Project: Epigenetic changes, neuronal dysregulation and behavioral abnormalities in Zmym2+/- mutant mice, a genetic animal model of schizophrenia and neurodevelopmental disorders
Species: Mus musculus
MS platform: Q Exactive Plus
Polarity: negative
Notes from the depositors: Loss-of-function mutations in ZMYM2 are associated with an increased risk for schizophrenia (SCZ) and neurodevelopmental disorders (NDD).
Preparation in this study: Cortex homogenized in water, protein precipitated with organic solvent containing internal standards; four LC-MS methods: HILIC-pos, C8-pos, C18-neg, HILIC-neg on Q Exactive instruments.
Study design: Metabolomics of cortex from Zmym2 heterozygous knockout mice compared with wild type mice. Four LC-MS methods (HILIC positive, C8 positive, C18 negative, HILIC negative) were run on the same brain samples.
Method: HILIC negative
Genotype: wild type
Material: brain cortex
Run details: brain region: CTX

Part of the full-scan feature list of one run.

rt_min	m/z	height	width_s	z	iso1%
7.05	124.999	2.3e5	4	1	6
7.06	112.052	4.7e5	2	-	-
7.06	130.087	1.9e5	2	-	-
7.06	231.028	1.6e5	5	-	-
7.07	141.017	9.0e5	12	-	-
7.07	96.960	1.8e5	2	-	-
7.07	78.959	7.9e5	2	-	-
7.08	71.014	4.4e5	1	-	-
7.08	157.994	1.5e5	62	-	-
7.09	115.004	6.8e5	3	-	-
7.09	229.012	8.9e5	11	-	-
7.09	127.077	4.1e5	3	-	-
7.09	130.087	2.0e5	1	1	10
7.10	89.025	1.3e6	5	-	-
7.10	112.052	5.1e5	7	-	-
7.10	76.970	1.2e6	2	-	-
7.11	300.050	3.0e5	5	1	10
7.11	122.976	5.6e5	4	-	-
7.12	127.077	5.9e5	2	1	8
7.12	171.067	5.7e5	5	1	9
7.12	319.044	3.0e5	8	-	-
7.13	110.985	5.2e5	2	-	-
7.13	171.007	3.3e5	5	1	5
7.13	123.992	2.2e5	4	-	-
7.13	275.089	7.2e5	5	1	12
7.13	115.004	6.1e5	1	-	-
7.13	122.976	5.7e5	1	1	3
7.13	127.077	5.3e5	2	-	-
7.13	101.024	2.6e5	12	1	5
7.13	105.019	2.0e5	64	-	-
7.13	313.045	1.7e5	5	-	-
7.14	124.999	2.2e5	3	-	-
7.15	89.025	1.2e6	3	-	-
7.15	289.033	7.0e5	7	1	8
7.15	206.947	1.5e5	6	-	-
7.16	76.970	1.3e6	8	-	-
7.16	73.030	4.6e5	5	-	-
7.16	168.991	2.4e5	11	-	-
7.16	99.009	2.2e5	29	-	-
7.16	115.004	6.5e5	2	-	-
